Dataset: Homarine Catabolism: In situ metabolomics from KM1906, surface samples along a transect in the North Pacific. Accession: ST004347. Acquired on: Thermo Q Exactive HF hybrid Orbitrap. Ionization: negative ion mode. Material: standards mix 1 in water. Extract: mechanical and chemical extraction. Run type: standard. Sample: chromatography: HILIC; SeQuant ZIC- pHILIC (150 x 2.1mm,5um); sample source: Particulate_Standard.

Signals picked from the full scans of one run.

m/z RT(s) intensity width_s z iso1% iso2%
225.089 1243 1.2e5 33 - - -
203.057 1243 1.1e5 5 - - -
108.038 1243 1.1e5 21 - - -
205.072 1243 1.1e5 13 - - -
146.054 1243 1.1e5 26 - - -
174.078 1243 9.8e4 25 - - -
232.084 1243 8.8e4 16 - - -
76.003 1243 8.4e4 7 - - -
162.030 1243 8.1e4 15 - - -
273.883 1243 8.1e4 15 - - -
189.041 1243 7.4e4 16 - - -
180.077 1243 7.3e4 28 - - -
211.073 1243 7.2e4 7 - - -
196.903 1243 6.8e4 10 - - -
61.116 1243 5.2e4 6 - - -
88.003 1244 5.5e4 14 - - -
210.931 1244 7.8e4 25 - - -
116.982 1244 6.9e4 30 - - -
184.967 1244 6.7e4 7 - - -
158.016 1245 5.4e4 5 - - -
108.019 1246 3.0e5 4 - - -
82.040 1247 2.9e5 6 - - -
94.003 1247 9.9e4 9 - - -
129.029 1247 8.2e4 11 - - -
184.062 1248 1.0e5 6 - - -
257.925 1248 8.0e4 53 - - -
243.100 1248 7.9e4 19 - - -
104.024 1248 7.9e4 15 - - -
230.104 1248 7.4e4 5 - - -
199.062 1249 1.0e5 18 - - -
119.060 1249 9.0e4 6 - - -
255.100 1249 5.5e4 5 - - -
212.018 1251 1.0e5 7 - - -
141.030 1251 6.8e4 25 - - -
158.035 1251 6.7e4 6 - - -
212.015 1253 9.3e4 7 - - -
99.044 1254 5.6e4 14 - - -
74.992 1254 5.1e4 9 - - -
114.934 1255 6.1e4 12 - - -
115.039 1256 1.9e5 109 - - -
141.000 1257 2.8e5 67 - - -
61.001 1257 2.6e5 11 - - -
61.017 1257 1.5e5 30 - - -
211.912 1257 1.3e5 13 - - -
100.039 1257 1.3e5 53 - - -
107.037 1257 1.0e5 9 - - -
212.235 1257 8.2e4 22 - - -
79.029 1257 7.9e4 27 - - -
135.019 1257 7.0e4 17 - - -
196.902 1257 6.9e4 8 - - -
212.240 1257 6.1e4 12 - - -
212.132 1258 1.4e5 39 - - -
216.921 1258 9.7e4 22 - - -
87.019 1258 7.2e4 23 - - -
280.903 1258 6.8e4 43 - - -
430.839 1258 5.7e4 8 - - -
398.873 1258 1.3e5 31 - - -
112.984 1258 9.2e4 32 - - -
68.024 1258 6.9e4 7 - - -
480.822 1258 6.3e4 8 - - -
256.914 1258 6.0e4 17 - - -
128.034 1258 5.9e4 12 - - -
108.056 1259 1.2e5 33 - - -
146.054 1259 6.8e4 6 - - -
63.961 1259 6.5e4 11 - - -
123.030 1259 5.9e4 12 - - -
283.630 1259 5.0e4 9 - - -
172.062 1260 2.3e5 7 - - -
190.073 1260 2.3e5 11 - - -
173.082 1260 2.1e5 7 - - -
112.998 1260 9.9e4 26 - - -
141.030 1260 9.7e4 11 - - -
350.860 1260 9.6e4 8 - - -
143.070 1260 9.1e4 65 - - -
126.030 1260 8.2e4 11 - - -
132.019 1260 8.0e4 6 - - -
180.077 1260 6.5e4 8 - - -
116.034 1260 5.6e4 11 - - -
148.062 1260 4.8e4 7 - - -
164.082 1261 1.3e5 9 - - -
156.056 1261 1.2e5 20 - - -
110.024 1261 1.2e5 18 - - -
200.093 1261 1.1e5 9 - - -
227.050 1261 1.0e5 55 - - -
177.041 1261 1.0e5 22 - - -
219.088 1261 9.7e4 19 - - -
143.035 1261 9.3e4 6 - - -
243.100 1261 8.6e4 8 - - -
232.084 1261 8.0e4 9 - - -
158.016 1261 6.6e4 11 - - -
169.051 1261 6.5e4 16 - - -
112.014 1262 5.9e4 6 - - -
212.017 1263 1.3e5 58 - - -
139.937 1263 7.1e4 14 - - -
148.112 1264 1.0e5 66 - - -
156.907 1264 1.0e5 32 - - -
69.008 1265 2.1e5 29 - - -
334.896 1265 9.8e4 24 - - -
322.886 1265 8.1e4 39 - - -
192.911 1265 6.9e4 33 - - -
74.992 1265 5.8e4 7 - - -
335.902 1267 9.3e4 19 - - -
196.936 1267 4.6e4 6 - - -
474.842 1268 8.6e4 10 - - -
112.003 1268 7.3e4 6 - - -
210.078 1269 1.1e5 43 - - -
142.040 1269 1.0e5 8 - - -
204.088 1269 8.9e4 26 - - -
184.967 1269 7.9e4 23 - - -
273.883 1269 7.0e4 11 - - -
124.050 1270 3.7e5 15 - - -
119.024 1270 3.6e5 7 - - -
160.051 1270 3.5e5 6 - - -
90.009 1270 3.3e5 7 - - -
146.071 1270 3.0e5 5 - - -
161.046 1270 3.0e5 6 - - -
137.035 1270 3.0e5 23 - - -
173.046 1270 2.9e5 5 - - -
202.073 1270 2.8e5 5 - - -
144.056 1270 2.8e5 7 - - -
150.030 1270 2.7e5 16 - - -
116.024 1270 2.7e5 6 - - -
146.035 1270 2.6e5 6 - - -
133.040 1270 2.5e5 7 - - -
216.089 1270 2.5e5 4 - - -
120.019 1270 1.8e5 5 - - -
201.078 1270 1.8e5 13 - - -
89.013 1270 1.8e5 6 - - -
188.057 1270 1.7e5 20 - - -
94.029 1270 1.6e5 25 - - -
179.057 1270 1.6e5 8 - - -
185.083 1270 1.6e5 12 - - -
191.057 1270 1.6e5 6 - - -
184.062 1270 1.5e5 19 - - -
174.066 1270 1.4e5 24 - - -
176.046 1270 1.4e5 26 - - -
158.046 1270 1.4e5 18 - - -
183.067 1270 1.2e5 22 - - -
141.066 1270 1.2e5 9 - - -
203.093 1270 1.2e5 5 - - -
159.030 1270 1.2e5 6 - - -
200.094 1270 1.2e5 15 - - -
176.057 1270 1.1e5 17 - - -
147.030 1270 1.1e5 21 - - -
161.082 1270 1.1e5 6 - - -
196.062 1270 1.1e5 11 - - -
200.057 1270 1.1e5 18 - - -
226.073 1270 1.1e5 4 - - -
243.100 1270 1.1e5 9 - - -
162.030 1270 1.0e5 14 - - -
168.041 1270 9.1e4 13 - - -
135.067 1270 9.1e4 7 - - -
162.077 1270 8.6e4 18 - - -
255.100 1270 7.8e4 5 - - -
190.061 1270 7.5e4 12 - - -
172.051 1270 7.0e4 4 - - -
76.003 1270 6.9e4 17 - - -
147.055 1270 6.7e4 10 - - -
185.046 1270 6.4e4 4 - - -
174.078 1270 8.0e4 15 - - -
155.045 1270 7.2e4 12 - - -
211.062 1270 6.6e4 5 - - -
182.056 1270 5.5e4 6 - - -
325.184 1271 7.8e4 41 - - -
206.163 1271 5.2e4 7 - - -
414.845 1272 9.5e4 12 - - -
392.863 1272 8.8e4 11 - - -
380.862 1273 9.8e4 16 - - -
222.915 1273 7.7e4 28 - - -
61.017 1274 2.2e5 7 - - -
211.912 1274 1.1e5 27 - - -
61.017 1274 8.4e4 9 - - -
140.046 1275 1.9e5 42 - - -
157.011 1275 1.1e5 32 - - -
212.131 1275 1.1e5 6 - - -
474.842 1275 1.0e5 9 - - -
162.078 1275 8.6e4 12 - - -
337.898 1275 5.4e4 7 - - -
99.044 1275 4.7e4 23 - - -
159.030 1276 6.9e4 11 - - -
141.029 1277 9.3e4 17 - - -
168.041 1277 8.4e4 19 - - -
484.879 1278 9.9e4 24 - - -
140.977 1279 6.8e4 36 - - -
350.860 1279 5.8e4 11 - - -
104.024 1280 1.3e5 28 - - -
154.061 1280 1.1e5 17 - - -
97.003 1280 9.4e4 11 - - -
203.093 1280 9.2e4 11 - - -
199.062 1280 8.9e4 12 - - -
177.041 1280 8.0e4 19 - - -
115.014 1280 8.0e4 16 - - -
76.987 1280 8.0e4 20 - - -
76.003 1280 7.9e4 11 - - -
116.982 1280 7.5e4 18 - - -
196.062 1280 7.3e4 17 - - -
172.051 1280 6.7e4 7 - - -
218.068 1280 6.0e4 6 - - -
229.084 1280 5.4e4 5 - - -
123.968 1280 5.4e4 7 - - -
227.049 1281 9.8e4 11 - - -
129.029 1281 9.6e4 37 - - -
124.014 1281 7.9e4 13 - - -
63.961 1281 6.0e4 6 - - -
227.201 1281 5.9e4 10 - - -
153.030 1283 6.8e4 14 - - -
135.035 1283 5.2e4 15 - - -
214.081 1283 3.7e5 8 - - -
146.054 1283 8.5e4 20 - - -
105.935 1283 7.9e4 25 - - -
156.056 1283 6.7e4 15 - - -
116.958 1283 4.5e4 9 - - -
122.024 1283 4.4e4 7 - - -
112.998 1284 6.7e4 10 - - -
256.914 1285 5.5e4 6 - - -
114.018 1286 2.4e5 16 - - -
94.003 1286 1.5e5 20 - - -
151.050 1286 1.4e5 10 - - -
216.921 1286 9.8e4 37 - - -
174.078 1286 7.3e4 12 - - -
420.855 1288 1.0e5 54 - - -
61.001 1289 2.5e5 13 - - -
136.936 1289 6.4e4 17 - - -
227.053 1290 7.8e4 7 - - -
204.913 1290 6.3e4 7 - - -
235.121 1290 6.0e4 8 - - -
112.003 1291 6.4e4 6 - - -
116.034 1291 5.9e4 6 - - -
199.007 1292 7.4e4 35 - - -
139.937 1292 6.2e4 46 - - -
273.883 1292 6.1e4 17 - - -
158.126 1292 5.0e4 8 - - -
311.169 1293 6.5e4 18 - - -
334.896 1293 5.8e4 13 - - -
222.926 1293 5.3e4 7 - - -
185.154 1294 5.5e4 14 - - -
250.947 1295 7.9e4 14 - - -
154.959 1295 6.2e4 14 - - -
123.969 1295 4.8e4 9 - - -
129.018 1296 6.0e4 21 - - -
283.630 1296 6.0e4 14 - - -
215.009 1296 5.6e4 6 - - -
157.086 1297 7.1e4 19 - - -
87.019 1297 7.0e4 11 - - -
222.915 1297 7.2e4 7 - - -
111.008 1297 5.8e4 20 - - -
88.003 1297 5.4e4 6 - - -
61.036 1297 5.1e4 15 - - -
254.906 1298 7.1e4 9 - - -
332.884 1298 5.3e4 9 - - -
156.041 1299 6.6e4 11 - - -
114.934 1299 6.5e4 15 - - -
116.959 1299 5.5e4 7 - - -
72.008 1300 1.0e5 29 - - -
337.898 1300 8.1e4 32 - - -
255.100 1300 6.9e4 10 - - -
176.928 1300 5.1e4 18 - - -
147.055 1300 5.1e4 5 - - -
116.982 1300 5.1e4 7 - - -
61.017 1301 1.5e5 19 - - -
217.072 1301 9.8e4 24 - - -
142.040 1301 9.7e4 4 - - -
76.987 1301 7.7e4 12 - - -
350.860 1301 7.6e4 11 - - -
112.984 1301 7.5e4 21 - - -
203.057 1301 7.1e4 33 - - -
174.078 1302 8.1e4 22 - - -
153.030 1302 5.2e4 7 - - -
212.876 1303 1.2e5 26 - - -
244.084 1303 8.2e4 7 - - -
219.088 1303 7.6e4 10 - - -
149.035 1303 7.5e4 6 - - -
237.124 1303 6.7e4 8 - - -
137.054 1303 6.0e4 12 - - -
155.045 1303 5.2e4 20 - - -
84.019 1304 1.7e5 21 - - -
211.278 1304 1.2e5 24 - - -
112.039 1304 1.1e5 25 - - -
128.034 1304 9.2e4 20 - - -
176.046 1304 9.2e4 19 - - -
126.018 1304 7.3e4 7 - - -
249.977 1304 6.6e4 32 - - -
115.050 1304 5.9e4 19 - - -
124.039 1304 5.7e4 19 - - -
117.045 1304 5.5e4 12 - - -
156.907 1304 5.1e4 15 - - -
92.049 1305 2.7e5 240 - - -
227.051 1305 1.0e5 21 - - -
93.018 1305 8.1e4 9 - - -
146.024 1305 7.5e4 42 - - -
112.998 1305 6.7e4 5 - - -
229.084 1305 6.3e4 11 - - -
136.936 1305 4.9e4 7 - - -
203.093 1306 1.0e5 18 - - -
200.094 1306 9.4e4 16 - - -
334.896 1306 7.8e4 6 - - -
115.029 1306 6.2e4 8 - - -
357.884 1306 6.1e4 6 - - -
119.035 1306 4.9e4 12 - - -
98.024 1307 3.6e5 27 - - -
111.055 1307 3.0e5 18 - - -
99.019 1307 2.2e5 25 - - -
174.066 1307 2.0e5 8 - - -
123.019 1307 2.0e5 18 - - -
138.030 1307 1.8e5 24 - - -
227.057 1307 1.3e5 19 - - -
183.067 1307 1.0e5 25 - - -
126.030 1307 9.4e4 19 - - -
115.014 1307 8.8e4 17 - - -
149.054 1307 8.2e4 19 - - -
158.016 1307 8.1e4 13 - - -
322.886 1307 7.5e4 22 - - -
222.926 1307 5.4e4 8 - - -
135.035 1307 5.2e4 16 - - -
61.036 1308 5.9e4 11 - - -
114.935 1309 5.4e4 6 - - -
151.039 1309 4.6e4 8 - - -
94.992 1310 3.1e5 100 - - -
117.091 1310 9.0e4 33 - - -
135.067 1310 8.5e4 23 - - -
273.883 1310 8.2e4 8 - - -
94.040 1310 8.0e4 16 - - -
181.072 1310 7.4e4 6 - - -
111.008 1310 7.1e4 12 - - -
117.020 1310 6.8e4 18 - - -
256.914 1310 6.1e4 14 - - -
168.077 1310 5.9e4 12 - - -
111.019 1310 2.7e5 26 - - -
392.864 1310 8.6e4 8 - - -
180.077 1311 8.0e4 21 - - -
149.035 1311 7.4e4 6 - - -
215.068 1311 6.5e4 7 - - -
123.951 1311 5.7e4 6 - - -
123.973 1311 5.3e4 17 - - -
127.075 1311 5.0e4 8 - - -
154.061 1312 1.2e5 7 - - -
200.057 1312 9.9e4 28 - - -
158.071 1312 9.2e4 25 - - -
232.084 1312 8.9e4 17 - - -
243.100 1312 8.1e4 13 - - -
162.078 1312 6.2e4 21 - - -
101.034 1312 5.7e4 11 - - -
107.037 1313 8.8e4 10 - - -
257.925 1313 6.7e4 6 - - -
63.961 1313 5.6e4 14 - - -
111.936 1314 7.4e4 10 - - -
143.070 1314 6.8e4 8 - - -
196.902 1314 5.7e4 19 - - -
112.003 1314 5.2e4 21 - - -
97.040 1315 2.9e5 30 - - -
96.008 1315 2.5e5 20 - - -
69.008 1315 2.0e5 15 - - -
113.034 1315 1.9e5 30 - - -
72.992 1315 1.5e5 18 - - -
76.003 1315 1.1e5 17 - - -
177.041 1315 9.3e4 20 - - -
182.056 1315 9.2e4 20 - - -
146.054 1315 8.8e4 18 - - -
79.029 1315 8.3e4 20 - - -
100.003 1316 9.5e4 31 - - -
87.019 1316 6.6e4 11 - - -
124.014 1316 4.8e4 7 - - -
